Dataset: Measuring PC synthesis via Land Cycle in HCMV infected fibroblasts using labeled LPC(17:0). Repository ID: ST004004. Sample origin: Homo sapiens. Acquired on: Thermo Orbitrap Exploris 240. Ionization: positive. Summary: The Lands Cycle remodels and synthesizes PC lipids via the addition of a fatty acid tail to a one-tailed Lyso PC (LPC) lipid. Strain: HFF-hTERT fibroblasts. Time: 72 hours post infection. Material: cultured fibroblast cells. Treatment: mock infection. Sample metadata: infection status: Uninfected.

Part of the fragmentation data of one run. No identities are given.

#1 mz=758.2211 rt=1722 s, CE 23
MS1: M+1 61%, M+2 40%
mz: 299.062 429.088 503.106 415.037 355.070 281.051 359.028 239.095 221.085 341.018
rel_int: 100 68 57 51 49 46 46 20 20 16

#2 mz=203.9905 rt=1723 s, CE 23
mz: 203.991 96.085
rel_int: 100 17

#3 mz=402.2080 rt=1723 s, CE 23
mz: 202.066 206.953 361.823 202.892 121.062 191.067
rel_int: 100 58 52 48 45 44

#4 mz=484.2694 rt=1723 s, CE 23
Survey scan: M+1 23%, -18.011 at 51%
mz: 228.972 228.959 484.275 83.054 473.978 429.450 107.917 115.002 119.861 123.099
rel_int: 100 79 75 51 49 47 47 45 45 44

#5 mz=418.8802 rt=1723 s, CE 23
mz: 106.867 51.387 52.366 176.925 249.367 59.220 119.942 107.539 96.184
rel_int: 100 100 98 97 94 91 90 88 87

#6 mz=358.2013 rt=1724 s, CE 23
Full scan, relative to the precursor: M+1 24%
mz: 202.089 228.972 121.878 95.018 62.003 260.137 136.020 348.729 73.048 113.006
rel_int: 100 57 56 50 47 43 42 42 42 41

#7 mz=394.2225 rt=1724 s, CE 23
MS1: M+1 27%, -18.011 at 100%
mz: 331.325 328.081 58.908 245.080
rel_int: 100 91 90 88

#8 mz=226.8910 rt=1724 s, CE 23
mz: 63.121 155.383 125.475 216.302 118.595 71.428 186.739 124.671 216.420 90.343
rel_int: 100 100 96 92 90 89 88 88 85 85

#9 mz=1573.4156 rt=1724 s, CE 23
mz: 202.089 259.857 1326.366 154.227 190.906 233.470 168.164 219.377
rel_int: 100 57 53 49 49 48 45 44

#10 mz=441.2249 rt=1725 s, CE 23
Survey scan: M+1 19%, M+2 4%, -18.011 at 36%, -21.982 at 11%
mz: 441.225 228.968 84.941 130.868 240.173 238.829 94.031 299.365 69.931
rel_int: 100 10 4 3 3 3 3 3 3

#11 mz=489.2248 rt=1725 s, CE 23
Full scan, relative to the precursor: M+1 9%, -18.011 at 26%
mz: 489.225 202.089 325.932 89.002 69.047 55.062
rel_int: 100 14 7 6 6 6

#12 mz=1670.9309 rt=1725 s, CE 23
mz: 416.851 1302.601 713.686 886.590 839.083 472.760 159.350 383.039 921.476 467.853
rel_int: 100 94 90 89 87 86 86 86 83 79

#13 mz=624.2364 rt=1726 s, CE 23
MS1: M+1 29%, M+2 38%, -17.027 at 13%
mz: 228.964 308.156 441.301 421.688 189.779 203.097 133.928
rel_int: 100 83 74 72 72 72 69

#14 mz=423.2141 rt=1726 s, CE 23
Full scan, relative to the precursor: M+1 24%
mz: 423.213 228.974 228.958 254.871 351.896 55.082 68.914 261.790
rel_int: 100 34 27 10 10 9 9 9

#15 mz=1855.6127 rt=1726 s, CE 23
mz: 346.861 1315.035 1593.148 203.790 153.749 153.279
rel_int: 100 100 95 86 83 79

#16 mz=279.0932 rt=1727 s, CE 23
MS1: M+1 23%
mz: 279.093 228.962 52.942 268.001 161.936 63.998
rel_int: 100 9 7 6 6 6

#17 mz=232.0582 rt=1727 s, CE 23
mz: 232.059 202.089 118.139 97.094 61.055
rel_int: 100 29 17 15 13

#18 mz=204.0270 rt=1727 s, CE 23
mz: 204.027 151.729 63.487 122.509 57.746 141.448 94.161 76.662
rel_int: 100 15 14 13 13 13 12 12

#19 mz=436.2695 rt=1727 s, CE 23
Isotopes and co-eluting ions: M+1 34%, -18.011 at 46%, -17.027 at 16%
mz: 202.089 93.066 124.950 109.860
rel_int: 100 59 58 53

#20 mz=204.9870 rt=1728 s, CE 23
mz: 204.987 88.978 99.096 74.034 52.018 95.867 141.187 157.106
rel_int: 100 28 11 11 10 10 10 10

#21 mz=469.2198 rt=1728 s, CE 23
mz: 202.078 469.221 260.982 328.799 228.971 174.887 299.297 105.083 241.031 63.073
rel_int: 100 76 20 19 19 18 18 17 17 16

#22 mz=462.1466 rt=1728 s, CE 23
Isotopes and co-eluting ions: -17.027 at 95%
mz: 202.078 203.084 228.970 68.020 294.867 75.912 123.099 79.924 65.080
rel_int: 100 20 19 15 14 13 13 13 13

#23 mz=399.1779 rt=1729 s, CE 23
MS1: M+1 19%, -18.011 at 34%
mz: 399.178 202.078 228.969 118.037 269.325 243.073 148.056 58.036 123.860 235.299
rel_int: 100 16 4 2 2 2 2 2 2 2

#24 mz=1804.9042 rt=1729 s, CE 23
mz: 202.078 228.969 722.280 333.246 377.500 231.217
rel_int: 100 25 18 18 16 16

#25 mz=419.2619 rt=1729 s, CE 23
mz: 202.078 228.962 137.818 194.842 218.784 228.975
rel_int: 100 34 20 20 18 17

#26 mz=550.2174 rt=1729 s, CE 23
mz: 202.078 454.932 68.912 93.101 109.008 248.869
rel_int: 100 16 15 15 14 14

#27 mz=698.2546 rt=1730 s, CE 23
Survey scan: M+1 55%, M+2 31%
mz: 202.077 295.103 369.124 80.948 137.086 666.352 265.246
rel_int: 100 25 24 18 18 17 15

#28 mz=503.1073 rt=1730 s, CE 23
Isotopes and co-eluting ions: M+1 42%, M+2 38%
mz: 202.078 299.062 415.037 281.050 219.016 217.105 149.045 239.273 410.104 102.866
rel_int: 100 50 40 25 20 19 19 17 17 17

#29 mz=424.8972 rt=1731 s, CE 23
mz: 398.697 376.324 130.111
rel_int: 100 99 97

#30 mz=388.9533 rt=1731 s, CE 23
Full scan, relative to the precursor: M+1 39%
mz: 100.182 225.904 137.029 125.535 57.472 71.589 245.331 54.008 102.489 103.376
rel_int: 100 98 98 97 89 87 86 86 83 78

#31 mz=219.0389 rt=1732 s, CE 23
mz: 219.039 112.050 66.988
rel_int: 100 40 37

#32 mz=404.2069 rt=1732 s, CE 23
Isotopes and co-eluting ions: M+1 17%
mz: 57.769 57.549 77.246 66.168 328.769 215.666 61.382 205.571 91.363 73.230
rel_int: 100 98 98 97 96 96 94 94 93 90

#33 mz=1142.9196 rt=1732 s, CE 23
mz: 1125.756 148.764 129.384 163.264 753.994 474.877 130.477
rel_int: 100 98 96 95 95 94 86

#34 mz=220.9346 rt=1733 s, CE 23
mz: 90.977 193.124 182.813 175.147
rel_int: 100 32 27 26

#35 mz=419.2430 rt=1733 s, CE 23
mz: 156.902 90.015 147.953 335.909
rel_int: 100 94 92 89

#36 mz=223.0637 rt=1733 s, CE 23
mz: 223.063 72.925 169.111 68.068
rel_int: 100 14 14 12

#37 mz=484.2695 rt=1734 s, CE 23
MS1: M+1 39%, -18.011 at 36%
mz: 228.962 202.089 484.275 393.995 450.525 55.981
rel_int: 100 83 75 43 42 38

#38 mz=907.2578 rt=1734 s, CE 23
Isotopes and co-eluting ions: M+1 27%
mz: 228.973 429.089 107.967 698.815 119.855 344.283 103.861 184.801 190.883
rel_int: 100 66 60 49 49 47 45 43 39

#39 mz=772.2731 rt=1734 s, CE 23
mz: 228.970 202.089 80.948 295.102 256.106 263.286 413.457 94.116 203.974
rel_int: 100 71 67 45 44 43 43 42 39

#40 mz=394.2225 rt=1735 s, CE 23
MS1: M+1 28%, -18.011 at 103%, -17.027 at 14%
mz: 242.729 228.968 266.086 110.118 143.024 108.968
rel_int: 100 91 84 81 79 79

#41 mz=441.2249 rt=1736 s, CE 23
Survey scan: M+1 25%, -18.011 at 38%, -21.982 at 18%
mz: 441.224 228.960 228.974 356.359 166.891
rel_int: 100 7 6 4 3

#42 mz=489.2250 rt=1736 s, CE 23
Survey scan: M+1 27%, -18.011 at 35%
mz: 489.225 463.198 371.874 418.994 63.072 65.021 83.112 184.853 80.019
rel_int: 100 7 6 5 5 5 5 5 4

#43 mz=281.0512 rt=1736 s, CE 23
mz: 281.052 55.084 208.916 135.849 53.980 56.039
rel_int: 100 76 73 64 63 62

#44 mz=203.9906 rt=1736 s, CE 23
mz: 203.990 202.090 144.119 58.917
rel_int: 100 27 16 13

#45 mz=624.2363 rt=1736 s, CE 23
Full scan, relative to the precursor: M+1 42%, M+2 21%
mz: 88.978 228.967 471.994 172.187 65.938 266.993 67.046
rel_int: 100 95 90 76 71 70 66

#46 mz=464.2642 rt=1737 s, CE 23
mz: 202.066 378.882 211.830 260.806 218.155 97.888 228.966 131.145 258.814
rel_int: 100 47 46 45 42 42 41 39 39

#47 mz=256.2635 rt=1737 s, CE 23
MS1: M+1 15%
mz: 256.263
rel_int: 100

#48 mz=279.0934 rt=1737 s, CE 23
mz: 279.093 228.966 136.968 111.981 166.945
rel_int: 100 8 8 6 6

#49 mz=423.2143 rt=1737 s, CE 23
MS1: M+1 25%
mz: 423.214 228.971 93.891 203.166 112.057
rel_int: 100 8 8 7 6

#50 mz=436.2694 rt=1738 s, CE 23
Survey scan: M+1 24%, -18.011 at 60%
mz: 69.467 73.347 91.854 56.278 130.198 376.521 280.374 433.139 146.865 216.303
rel_int: 100 95 89 88 88 88 87 86 86 85

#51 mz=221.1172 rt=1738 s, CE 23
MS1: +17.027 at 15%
mz: 221.117 90.977 202.089 174.109 59.033 67.963 113.011
rel_int: 100 24 11 6 5 5 5

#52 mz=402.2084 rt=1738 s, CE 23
mz: 228.972 320.231 56.979 121.904 95.021
rel_int: 100 68 62 62 59

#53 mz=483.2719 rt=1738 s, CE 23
mz: 483.270 230.034 228.965 125.006 158.996 164.018 331.703 391.359 243.234 64.079
rel_int: 100 18 18 17 16 16 16 16 16 16

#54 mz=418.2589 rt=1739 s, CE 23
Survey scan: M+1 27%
mz: 228.963 65.925 213.826 114.093 292.804 260.233 164.068
rel_int: 100 85 84 81 79 76 72

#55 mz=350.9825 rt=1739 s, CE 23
mz: 90.977 282.905 94.941 97.086 73.041 350.982 139.150 53.018 65.930
rel_int: 100 53 50 49 45 45 41 41 41

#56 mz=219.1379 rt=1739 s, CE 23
mz: 219.137 202.089 151.109 90.070
rel_int: 100 39 22 20

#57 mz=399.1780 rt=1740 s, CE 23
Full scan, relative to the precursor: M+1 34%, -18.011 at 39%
mz: 399.177 228.964 84.090 116.898 235.780 235.278 304.212 328.126 147.014 357.046
rel_int: 100 5 2 2 2 2 2 2 2 2

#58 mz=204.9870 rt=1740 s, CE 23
mz: 204.987 88.978 198.198 165.050
rel_int: 100 12 11 11

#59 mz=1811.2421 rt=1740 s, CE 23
mz: 228.959 1254.974 1755.253 467.092 1728.872 797.056 164.242 1377.064 546.487 303.309
rel_int: 100 85 85 77 74 74 72 72 68 65

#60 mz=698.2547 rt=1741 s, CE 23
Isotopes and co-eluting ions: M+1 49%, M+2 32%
mz: 295.102 228.964 369.122 421.377 166.211 642.393 270.772 110.062 624.156 221.929
rel_int: 100 83 78 50 49 48 47 46 44 44
